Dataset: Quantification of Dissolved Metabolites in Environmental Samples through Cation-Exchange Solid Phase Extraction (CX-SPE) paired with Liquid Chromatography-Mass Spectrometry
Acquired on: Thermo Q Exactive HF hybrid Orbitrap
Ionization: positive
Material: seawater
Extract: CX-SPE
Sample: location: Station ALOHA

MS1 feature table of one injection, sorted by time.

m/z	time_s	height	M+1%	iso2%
137.071	378	3.3e4	-	-
134.097	378	2.6e4	-	-
109.102	378	2.3e4	-	-
484.058	378	1.9e4	-	-
235.108	378	1.9e4	-	-
174.113	378	1.8e4	-	-
67.030	378	1.8e4	-	-
370.186	378	1.7e4	-	-
406.204	378	1.7e4	-	-
96.081	379	4.9e4	-	-
114.055	379	2.8e4	-	-
204.125	379	2.0e4	-	-
218.212	379	1.8e4	-	-
175.017	381	3.7e4	-	-
208.097	381	2.4e4	-	-
258.243	381	2.3e4	-	-
113.060	381	2.0e4	-	-
207.124	381	2.0e4	-	-
277.155	381	1.9e4	-	-
405.200	382	7.5e4	-	-
108.045	382	3.4e4	-	-
216.124	382	2.2e4	-	-
226.036	382	2.1e4	-	-
319.055	382	1.7e4	-	-
195.027	383	1.0e5	-	-
126.055	383	5.4e4	-	-
279.159	383	2.7e4	-	-
171.085	383	2.6e4	-	-
209.013	383	2.3e4	-	-
261.160	383	2.2e4	-	-
237.124	383	2.1e4	-	-
256.264	383	2.0e4	-	-
251.223	383	1.9e4	-	-
86.097	383	1.9e4	-	-
244.264	384	2.3e4	-	-
153.077	385	2.3e4	-	-
94.053	385	1.7e4	-	-
98.061	385	2.1e4	-	-
656.254	387	6.5e4	-	-
512.504	387	2.5e4	-	-
164.107	387	2.2e4	-	-
173.071	387	2.0e4	-	-
82.946	387	1.9e4	-	-
461.139	387	3.3e4	-	-
178.108	387	3.0e4	-	-
168.066	387	3.0e4	-	-
252.049	387	2.8e4	-	-
188.129	387	2.8e4	-	-
474.145	387	2.7e4	-	-
136.076	387	2.3e4	-	-
100.087	388	2.4e4	-	-
288.145	388	2.3e4	-	-
536.166	388	1.7e4	-	-
185.165	389	5.2e4	-	-
126.078	389	3.6e4	-	-
113.084	389	2.1e4	-	-
195.113	390	2.9e4	-	-
101.035	390	2.9e4	-	-
175.098	390	2.1e4	-	-
579.688	390	2.0e4	-	-
452.322	390	1.9e4	-	-
524.217	390	1.8e4	-	-
101.108	390	1.8e4	-	-
244.154	390	1.7e4	-	-
95.050	391	2.2e4	-	-
294.033	392	3.4e4	-	-
550.710	392	3.1e4	-	-
131.163	392	2.7e4	-	-
136.051	392	2.0e4	-	-
292.036	393	8.9e4	-	-
339.621	393	8.1e4	-	-
315.301	393	4.4e4	-	-
156.102	393	2.9e4	-	-
181.034	393	2.5e4	-	-
115.095	393	1.9e4	-	-
96.078	393	1.8e4	-	-
446.168	394	9.0e4	-	-
194.129	394	1.9e4	-	-
102.067	395	2.0e4	-	-
264.160	396	2.1e4	-	-
161.092	396	2.0e4	-	-
178.086	396	1.7e4	-	-
380.174	397	7.6e4	-	-
210.074	397	4.5e4	-	-
232.062	397	3.9e4	-	-
506.206	397	3.5e4	-	-
289.176	397	2.1e4	-	-
225.123	397	2.0e4	-	-
94.053	397	1.7e4	-	-
134.072	398	2.2e4	-	-
235.108	398	2.0e4	-	-
398.265	398	1.8e4	-	-
78.956	398	1.7e4	-	-
668.157	400	5.6e4	-	-
137.108	400	2.8e4	-	-
247.166	400	2.2e4	-	-
105.074	400	2.1e4	-	-
579.278	400	2.1e4	-	-
108.081	400	2.0e4	-	-
315.158	400	2.0e4	-	-
308.197	400	1.7e4	-	-
222.149	401	2.9e4	-	-
313.143	401	2.7e4	-	-
211.108	401	2.3e4	-	-
132.066	401	2.3e4	-	-
381.239	401	1.8e4	-	-
166.087	402	3.2e4	-	-
258.157	402	2.4e4	-	-
91.042	402	1.8e4	-	-
176.092	402	1.8e4	-	-
126.078	403	3.8e4	-	-
170.081	403	3.6e4	-	-
316.176	403	2.3e4	-	-
329.171	404	2.4e4	-	-
173.071	404	2.0e4	-	-
658.079	404	1.7e4	-	-
105.045	405	9.7e4	-	-
261.955	405	4.2e4	-	-
411.261	405	2.7e4	-	-
224.100	405	2.4e4	-	-
680.481	405	2.3e4	-	-
113.060	405	2.2e4	-	-
150.092	405	2.0e4	-	-
421.234	405	1.9e4	-	-
174.113	405	1.9e4	-	-
240.142	405	1.8e4	-	-
224.128	405	1.7e4	-	-
208.119	406	4.1e4	-	-
244.118	406	2.9e4	-	-
179.118	406	2.2e4	-	-
240.233	406	1.9e4	-	-
425.009	406	6.9e4	-	-
154.050	406	6.0e4	-	-
155.082	406	3.4e4	-	-
61.062	406	2.4e4	-	-
265.025	406	2.3e4	-	-
198.113	406	2.2e4	-	-
175.098	406	2.2e4	-	-
212.323	406	1.8e4	-	-
61.068	406	1.7e4	-	-
288.207	406	1.7e4	-	-
430.132	406	1.7e4	-	-
424.187	407	1.1e5	-	-
468.973	407	8.0e4	-	-
219.043	407	4.3e4	-	-
403.026	407	4.2e4	-	-
420.053	407	3.1e4	-	-
339.265	407	2.8e4	-	-
288.145	407	2.3e4	-	-
244.264	407	2.2e4	-	-
302.223	407	1.9e4	-	-
105.034	407	1.7e4	-	-
253.111	408	2.1e4	-	-
243.044	409	4.8e4	-	-
147.077	409	2.5e4	-	-
181.109	409	2.1e4	-	-
164.093	409	1.9e4	-	-
182.190	409	1.9e4	-	-
167.045	409	1.8e4	-	-
211.868	409	1.7e4	-	-
446.991	410	9.0e4	-	-
182.118	410	1.9e4	-	-
280.121	411	4.0e4	-	-
88.022	411	2.4e4	-	-
648.000	411	2.4e4	-	-
240.123	411	1.9e4	-	-
89.072	412	1.2e5	-	-
142.086	412	6.9e4	-	-
241.097	412	5.5e4	-	-
319.128	412	4.6e4	-	-
680.061	412	3.6e4	-	-
290.073	412	3.4e4	-	-
170.118	412	3.1e4	-	-
246.985	412	3.0e4	-	-
229.199	412	2.9e4	-	-
273.147	412	2.7e4	-	-
368.050	412	2.5e4	-	-
174.113	412	2.3e4	-	-
123.081	412	2.3e4	-	-
392.192	412	2.2e4	-	-
100.059	412	2.2e4	-	-
258.157	412	2.1e4	-	-
140.071	412	2.1e4	-	-
184.097	412	2.1e4	-	-
217.107	412	2.1e4	-	-
247.977	412	2.0e4	-	-
277.155	412	1.9e4	-	-
457.069	413	1.6e5	18	-
105.045	413	1.1e5	-	-
422.185	413	9.8e4	-	-
336.148	413	6.9e4	-	-
370.074	413	5.3e4	-	-
96.081	413	4.8e4	-	-
185.038	413	4.1e4	-	-
410.184	413	3.4e4	-	-
216.096	413	3.3e4	-	-
646.175	413	2.7e4	-	-
126.086	413	2.6e4	-	-
115.051	413	2.4e4	-	-
235.108	413	2.3e4	-	-
232.137	413	2.1e4	-	-
539.227	413	1.8e4	-	-
91.095	414	3.4e4	-	-
279.159	414	2.5e4	-	-
153.077	414	2.1e4	-	-
381.239	414	2.1e4	-	-
261.160	414	1.8e4	-	-
225.123	414	1.7e4	-	-
82.053	414	1.7e4	-	-
406.189	414	1.7e4	-	-
133.106	415	4.6e4	-	-
245.113	415	3.3e4	-	-
163.076	415	2.9e4	-	-
226.108	415	2.8e4	-	-
435.087	415	2.4e4	-	-
182.104	415	2.2e4	-	-
393.291	415	2.1e4	-	-
237.124	415	1.8e4	-	-
668.157	416	6.7e4	-	-
422.203	416	2.3e4	-	-
432.291	416	2.3e4	-	-
398.126	416	1.9e4	-	-
136.076	416	1.7e4	-	-
556.661	417	2.9e4	-	-
102.067	417	2.0e4	-	-
145.097	417	1.9e4	-	-
86.097	418	1.6e5	-	-
117.114	418	1.5e5	-	-
112.062	418	3.9e4	-	-
84.081	418	2.7e4	-	-
368.171	418	2.4e4	-	-
120.056	418	2.4e4	-	-
148.112	418	2.3e4	-	-
418.292	418	2.2e4	-	-
167.082	418	2.1e4	-	-
211.108	418	1.9e4	-	-
313.144	419	2.4e4	-	-
106.066	419	2.0e4	-	-
246.145	420	2.4e4	-	-
264.123	421	2.4e4	-	-
120.081	421	2.2e4	-	-
143.154	422	2.2e4	-	-
108.081	422	2.0e4	-	-
157.083	422	3.4e4	-	-
84.045	422	2.5e4	-	-
109.102	422	1.8e4	-	-
139.073	423	5.9e4	-	-
505.222	423	5.6e4	-	-
181.034	423	3.6e4	-	-
371.229	423	2.5e4	-	-
447.692	423	2.1e4	-	-
78.956	423	1.9e4	-	-
114.067	423	1.9e4	-	-
399.972	423	1.8e4	-	-
225.208	424	1.5e5	-	-
373.234	424	1.1e5	20	-
96.058	424	2.7e4	-	-
252.940	424	2.5e4	-	-
148.112	424	2.1e4	-	-
198.113	425	2.5e4	-	-
183.077	425	2.1e4	-	-
118.123	426	1.3e5	-	-
453.190	426	2.1e4	-	-
113.060	427	2.0e4	-	-
431.287	428	1.1e5	20	-
145.097	428	2.3e4	-	-
395.217	428	2.1e4	-	-
239.095	429	3.9e4	-	-
148.097	429	3.8e4	-	-
153.066	429	3.0e4	-	-
331.202	429	2.8e4	-	-
551.211	429	2.7e4	65	-
406.057	429	1.9e4	-	-
180.066	430	3.5e4	-	-
251.223	430	2.5e4	-	-
134.071	430	2.4e4	-	-
136.076	430	2.3e4	-	-
158.097	430	2.2e4	-	-
226.054	430	2.1e4	-	-
173.071	430	2.0e4	-	-
352.047	430	1.7e4	-	-
179.064	431	2.2e4	-	-
75.904	432	2.6e4	-	-
76.249	432	2.3e4	-	-
167.005	433	5.9e4	-	-
134.129	434	8.3e4	-	-
472.895	434	3.2e4	-	-
179.024	434	2.1e4	-	-
91.042	434	1.9e4	-	-
182.118	434	1.7e4	-	-
326.057	435	1.4e5	-	-
399.146	435	4.0e4	-	-
446.032	435	3.5e4	-	-
240.233	435	1.9e4	-	-
77.073	436	1.2e5	-	-
173.092	436	2.5e4	-	-
298.176	436	2.5e4	-	-
108.081	436	2.2e4	-	-
76.125	436	2.2e4	-	-
84.045	436	2.0e4	-	-
371.229	436	1.9e4	-	-
338.161	436	5.8e4	-	-
126.078	436	3.6e4	-	-
167.082	436	2.3e4	-	-
252.940	437	3.4e4	-	-
117.103	437	2.9e4	-	-
551.211	437	2.5e4	-	-
230.048	438	4.0e4	-	-
247.137	438	3.7e4	-	-
189.020	438	2.5e4	-	-
97.065	438	2.3e4	-	-
170.118	438	2.1e4	-	-
229.126	439	6.2e4	-	-
332.139	439	4.0e4	-	-
411.261	439	3.0e4	-	-
399.972	439	2.7e4	-	-
224.100	439	2.7e4	-	-
352.047	439	2.3e4	-	-
179.118	439	2.0e4	-	-
183.113	439	1.9e4	-	-
198.186	439	1.8e4	-	-
105.045	440	1.1e5	-	-
249.124	440	5.6e4	-	-
129.041	440	4.7e4	-	-
264.123	440	2.8e4	-	-
103.956	440	1.9e4	-	-
329.280	441	4.0e4	-	-
453.190	441	2.4e4	-	-
148.112	441	2.2e4	-	-
123.081	441	2.0e4	-	-
208.097	442	3.3e4	-	-
229.155	442	3.2e4	-	-
86.097	443	1.6e5	-	-
112.051	443	1.0e5	-	-
233.089	443	4.7e4	-	-
406.204	443	2.3e4	-	-
340.619	443	2.2e4	-	-
116.052	444	6.7e4	-	-
229.118	444	6.4e4	-	-
193.095	444	6.4e4	-	-
89.108	444	4.4e4	-	-
124.040	444	2.5e4	-	-
139.030	445	1.1e5	-	-
328.137	445	4.5e4	-	-
580.688	445	3.4e4	-	-
116.071	445	2.9e4	-	-
474.647	445	2.9e4	-	-
235.108	445	2.5e4	-	-
185.129	445	2.2e4	-	-
179.064	445	2.0e4	-	-
87.094	446	1.6e5	-	-
350.119	446	7.6e4	-	-
111.045	446	4.2e4	-	-
210.059	446	3.0e4	-	-
107.071	446	3.0e4	-	-
268.155	446	2.5e4	-	-
154.086	446	2.4e4	-	-
154.050	446	2.2e4	-	-
466.991	446	2.0e4	-	-
416.374	446	1.7e4	-	-
224.092	447	2.4e4	-	-
182.081	447	2.1e4	-	-
250.107	447	1.8e4	-	-
136.087	448	1.2e5	-	-
122.072	448	1.1e5	-	-
151.098	448	7.7e4	-	-
354.337	448	6.4e4	-	-
336.326	448	6.1e4	-	-
164.092	448	5.0e4	-	-
189.113	448	4.0e4	-	-
98.091	448	3.7e4	-	-
108.056	448	3.0e4	-	-
216.124	448	3.0e4	-	-
452.322	448	2.9e4	-	-
122.060	448	2.8e4	-	-
144.928	448	2.8e4	-	-
150.092	448	2.6e4	-	-
153.077	448	2.2e4	-	-
115.051	448	2.0e4	-	-
192.123	448	1.9e4	-	-
162.113	449	9.1e4	-	-
396.169	449	5.2e4	-	-
246.134	449	3.1e4	-	-
130.050	449	2.9e4	-	-
368.601	449	2.8e4	-	-
100.087	449	2.7e4	-	-
61.068	449	2.4e4	-	-
85.040	449	2.4e4	-	-
94.053	449	1.7e4	-	-
503.124	449	9.1e4	32	-
152.071	449	7.1e4	-	-
146.081	449	5.2e4	-	-
657.256	449	4.5e4	-	-
104.968	449	4.0e4	-	-
250.942	449	3.1e4	-	-
422.202	449	2.3e4	-	-
245.150	449	2.0e4	-	-
550.710	450	4.9e4	-	-
391.190	450	3.2e4	-	-
97.065	450	2.9e4	-	-
